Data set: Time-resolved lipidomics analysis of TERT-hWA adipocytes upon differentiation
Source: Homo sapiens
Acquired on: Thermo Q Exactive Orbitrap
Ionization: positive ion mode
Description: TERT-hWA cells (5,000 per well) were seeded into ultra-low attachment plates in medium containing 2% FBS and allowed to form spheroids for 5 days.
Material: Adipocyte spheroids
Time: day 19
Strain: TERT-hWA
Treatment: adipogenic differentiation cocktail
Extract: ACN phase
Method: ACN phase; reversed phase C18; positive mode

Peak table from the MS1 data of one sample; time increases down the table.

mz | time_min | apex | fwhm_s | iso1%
328.2485 | 5.73 | 3.1e4 | 14 | -
519.3608 | 5.78 | 1.6e5 | 48 | -
707.1622 | 5.78 | 1.5e5 | 11 | 123
436.4002 | 5.78 | 1.5e5 | 16 | -
422.8824 | 5.78 | 1.5e5 | 361 | -
504.8593 | 5.78 | 1.4e5 | 385 | -
494.8300 | 5.78 | 1.1e5 | 319 | 33
405.3004 | 5.78 | 9.1e4 | 46 | -
484.8011 | 5.78 | 5.2e4 | 404 | -
330.2282 | 5.78 | 4.2e4 | 59 | -
536.8035 | 5.78 | 4.1e4 | 206 | -
418.8103 | 5.78 | 3.6e4 | 254 | -
461.3643 | 5.82 | 1.8e5 | 19 | -
444.4051 | 5.82 | 1.3e5 | 13 | -
478.3362 | 5.82 | 1.2e5 | 51 | -
472.4365 | 5.82 | 1.1e5 | 13 | -
458.4206 | 5.82 | 9.9e4 | 13 | -
518.3767 | 5.82 | 8.3e4 | 51 | -
465.2989 | 5.82 | 5.3e4 | 22 | -
340.2123 | 5.82 | 3.6e4 | 24 | -
319.2847 | 5.82 | 2.8e4 | 22 | -
726.5097 | 5.87 | 1.7e5 | 11 | 107
444.3689 | 5.87 | 6.7e4 | 22 | -
276.1810 | 5.87 | 3.5e4 | 54 | -
332.2434 | 5.87 | 2.9e4 | 43 | -
401.3420 | 5.91 | 1.6e5 | 8 | -
492.8856 | 5.91 | 3.5e4 | 80 | -
252.9976 | 5.91 | 3.2e4 | 35 | -
745.8571 | 5.96 | 1.4e5 | 11 | 126
1131.6185 | 5.96 | 6.2e4 | 11 | 67
583.2957 | 5.96 | 4.3e4 | 62 | -
490.3456 | 6.01 | 1.1e5 | 48 | -
816.6418 | 6.01 | 1.1e5 | 11 | -
427.2826 | 6.01 | 5.3e4 | 51 | -
520.3640 | 6.01 | 5.3e4 | 51 | -
766.7795 | 6.01 | 4.5e4 | 297 | -
818.7823 | 6.01 | 4.3e4 | 174 | -
567.3220 | 6.05 | 1.6e5 | 57 | 38
546.3433 | 6.05 | 1.3e5 | 57 | -
765.2046 | 6.05 | 1.0e5 | 16 | 160
1103.6231 | 6.05 | 4.5e4 | 11 | -
280.2124 | 6.05 | 3.3e4 | 96 | -
606.7881 | 6.05 | 3.0e4 | 64 | -
682.8071 | 6.09 | 7.5e4 | 313 | -
371.1016 | 6.09 | 5.3e4 | 64 | -
271.2271 | 6.09 | 4.4e4 | 284 | -
538.8006 | 6.09 | 3.8e4 | 117 | -
654.3331 | 6.09 | 3.0e4 | 19 | -
522.3120 | 6.14 | 7.8e4 | 46 | -
478.4107 | 6.14 | 6.5e4 | 51 | -
831.5759 | 6.14 | 5.7e4 | 59 | -
955.5713 | 6.14 | 5.1e4 | 13 | -
872.5661 | 6.14 | 3.7e4 | 19 | -
702.5377 | 6.14 | 3.3e4 | 59 | -
728.5894 | 6.18 | 1.0e5 | 11 | -
784.5507 | 6.18 | 9.8e4 | 11 | 103
508.8576 | 6.18 | 4.4e4 | 128 | -
496.8272 | 6.18 | 3.6e4 | 128 | -
563.8220 | 6.18 | 2.7e4 | 72 | -
257.0998 | 6.18 | 2.6e4 | 29 | -
538.1457 | 6.23 | 1.7e5 | 40 | 47
317.8860 | 6.23 | 3.6e4 | 268 | -
453.8618 | 6.23 | 3.2e4 | 40 | -
369.1892 | 6.23 | 3.0e4 | 40 | -
294.8661 | 6.23 | 2.8e4 | 16 | -
730.2462 | 6.27 | 9.6e4 | 13 | -
803.8988 | 6.27 | 7.8e4 | 16 | 140
990.6688 | 6.27 | 6.0e4 | 16 | -
491.3493 | 6.27 | 4.4e4 | 38 | -
533.3967 | 6.27 | 3.9e4 | 24 | -
273.1390 | 6.27 | 3.4e4 | 104 | -
886.7694 | 6.27 | 3.3e4 | 45 | -
253.1425 | 6.27 | 3.2e4 | 16 | -
504.3219 | 6.27 | 2.9e4 | 27 | -
364.8107 | 6.27 | 2.8e4 | 45 | -
962.6362 | 6.32 | 1.5e5 | 19 | 58
967.5919 | 6.32 | 1.3e5 | 19 | 48
684.5635 | 6.32 | 9.2e4 | 11 | -
421.3218 | 6.32 | 5.3e4 | 51 | -
268.1547 | 6.32 | 4.9e4 | 388 | -
293.1963 | 6.32 | 4.0e4 | 241 | -
376.3426 | 6.32 | 3.9e4 | 59 | -
834.7665 | 6.32 | 3.5e4 | 163 | -
748.5496 | 6.36 | 1.2e5 | 21 | 42
536.4528 | 6.36 | 2.9e4 | 29 | -
672.7785 | 6.36 | 2.9e4 | 53 | -
640.5367 | 6.40 | 9.6e4 | 11 | -
630.8053 | 6.40 | 6.2e4 | 375 | -
747.5380 | 6.40 | 3.8e4 | 11 | -
482.3248 | 6.40 | 3.6e4 | 37 | -
265.1803 | 6.45 | 2.5e4 | 27 | -
531.3119 | 6.49 | 1.6e5 | 11 | -
537.3950 | 6.49 | 6.4e4 | 16 | -
596.5106 | 6.54 | 1.0e5 | 11 | -
332.8404 | 6.54 | 2.7e4 | 13 | -
374.8397 | 6.58 | 2.8e4 | 32 | -
328.2487 | 6.58 | 2.7e4 | 19 | -
442.3322 | 6.63 | 1.8e5 | 45 | 34
470.3641 | 6.63 | 1.3e5 | 45 | 27
425.3059 | 6.63 | 1.2e5 | 45 | 34
399.3477 | 6.63 | 3.2e4 | 21 | -
486.7982 | 6.63 | 2.4e4 | 24 | -
490.8701 | 6.67 | 1.2e5 | 321 | -
552.4847 | 6.67 | 8.3e4 | 19 | -
708.8212 | 6.67 | 5.9e4 | 238 | -
269.0747 | 6.67 | 5.0e4 | 506 | -
253.2163 | 6.67 | 3.2e4 | 91 | -
272.9453 | 6.67 | 3.0e4 | 21 | -
344.2074 | 6.67 | 2.8e4 | 40 | -
535.3992 | 6.76 | 3.0e4 | 21 | -
472.2912 | 6.80 | 3.7e4 | 37 | -
293.2886 | 6.80 | 2.6e4 | 13 | -
554.7857 | 6.80 | 2.5e4 | 21 | -
508.4581 | 6.85 | 8.5e4 | 16 | -
562.8178 | 6.85 | 8.4e4 | 316 | -
294.1919 | 6.85 | 3.9e4 | 53 | -
777.8132 | 6.85 | 2.7e4 | 11 | -
776.5808 | 6.89 | 7.5e4 | 22 | 45
381.3414 | 6.89 | 2.4e4 | 32 | -
798.5141 | 6.94 | 1.4e5 | 11 | -
392.2657 | 6.94 | 3.6e4 | 43 | -
323.1908 | 6.94 | 2.8e4 | 37 | -
322.2955 | 6.94 | 2.7e4 | 19 | -
820.7797 | 6.94 | 2.7e4 | 30 | -
471.2881 | 6.98 | 1.3e5 | 40 | -
381.1889 | 6.98 | 2.4e4 | 24 | -
488.3955 | 7.03 | 1.6e5 | 35 | 26
493.3509 | 7.03 | 1.3e5 | 32 | 36
464.4318 | 7.03 | 9.1e4 | 19 | -
509.3257 | 7.03 | 5.2e4 | 27 | -
477.3548 | 7.03 | 5.2e4 | 16 | -
750.5654 | 7.03 | 4.0e4 | 11 | -
283.1156 | 7.03 | 3.0e4 | 13 | -
489.8769 | 7.03 | 2.7e4 | 19 | -
575.3743 | 7.07 | 1.7e5 | 11 | -
516.4270 | 7.07 | 1.7e5 | 30 | 33
326.3422 | 7.07 | 9.9e4 | 53 | -
350.2178 | 7.07 | 5.6e4 | 377 | -
375.0670 | 7.07 | 3.8e4 | 230 | -
427.8473 | 7.07 | 3.5e4 | 86 | -
358.3321 | 7.07 | 3.4e4 | 69 | -
295.9429 | 7.07 | 2.9e4 | 32 | -
285.2430 | 7.07 | 2.7e4 | 21 | -
470.8127 | 7.12 | 4.2e4 | 158 | -
340.2121 | 7.12 | 3.8e4 | 53 | -
308.2074 | 7.12 | 3.4e4 | 77 | -
368.8720 | 7.12 | 3.3e4 | 48 | -
445.3314 | 7.12 | 3.1e4 | 16 | -
330.2283 | 7.12 | 3.0e4 | 64 | -
316.1758 | 7.12 | 2.7e4 | 24 | -
314.2327 | 7.12 | 2.6e4 | 24 | -
580.2291 | 7.16 | 1.3e5 | 27 | 52
448.4006 | 7.16 | 5.3e4 | 43 | -
385.8735 | 7.16 | 3.5e4 | 120 | -
288.9557 | 7.16 | 3.3e4 | 35 | -
283.1907 | 7.16 | 3.2e4 | 61 | -
495.8343 | 7.16 | 3.2e4 | 83 | -
332.2436 | 7.16 | 3.2e4 | 45 | -
467.3148 | 7.16 | 2.8e4 | 16 | -
325.2000 | 7.16 | 2.6e4 | 22 | -
281.1654 | 7.16 | 2.4e4 | 19 | -
710.4921 | 7.21 | 1.2e5 | 11 | -
548.8292 | 7.21 | 7.5e4 | 313 | -
271.0331 | 7.21 | 7.0e4 | 281 | -
446.8884 | 7.21 | 6.4e4 | 313 | -
378.9009 | 7.21 | 6.3e4 | 292 | -
371.1016 | 7.21 | 4.7e4 | 51 | -
759.5030 | 7.21 | 3.5e4 | 24 | -
647.4238 | 7.25 | 1.2e5 | 11 | -
420.4055 | 7.25 | 1.2e5 | 27 | -
400.9036 | 7.25 | 4.8e4 | 115 | -
486.7980 | 7.25 | 2.8e4 | 11 | -
1159.6864 | 7.29 | 1.6e5 | 11 | 82
676.4923 | 7.29 | 1.4e5 | 35 | 41
1138.7576 | 7.29 | 9.1e4 | 13 | -
480.8415 | 7.29 | 8.6e4 | 342 | -
352.2482 | 7.29 | 3.2e4 | 40 | -
374.8394 | 7.29 | 3.1e4 | 21 | -
337.2351 | 7.29 | 3.0e4 | 35 | -
280.2485 | 7.29 | 2.8e4 | 29 | -
311.1847 | 7.29 | 2.7e4 | 32 | -
514.8764 | 7.34 | 5.0e4 | 238 | -
631.4918 | 7.34 | 4.2e4 | 29 | -
295.2269 | 7.34 | 4.2e4 | 211 | -
844.7954 | 7.34 | 3.5e4 | 150 | -
399.2507 | 7.34 | 3.4e4 | 120 | -
688.7638 | 7.34 | 3.0e4 | 37 | -
535.4569 | 7.34 | 2.7e4 | 16 | -
520.4373 | 7.38 | 8.4e4 | 48 | -
626.8455 | 7.38 | 7.0e4 | 227 | -
750.7948 | 7.38 | 6.9e4 | 222 | -
912.7814 | 7.38 | 2.7e4 | 24 | -
534.3956 | 7.43 | 1.0e5 | 11 | 47
859.6070 | 7.43 | 9.6e4 | 37 | 59
640.8345 | 7.43 | 7.6e4 | 369 | -
616.8167 | 7.43 | 6.3e4 | 284 | -
363.9302 | 7.43 | 5.8e4 | 305 | -
252.1812 | 7.43 | 2.8e4 | 64 | -
295.9431 | 7.43 | 2.6e4 | 19 | -
915.6702 | 7.47 | 1.4e5 | 21 | 54
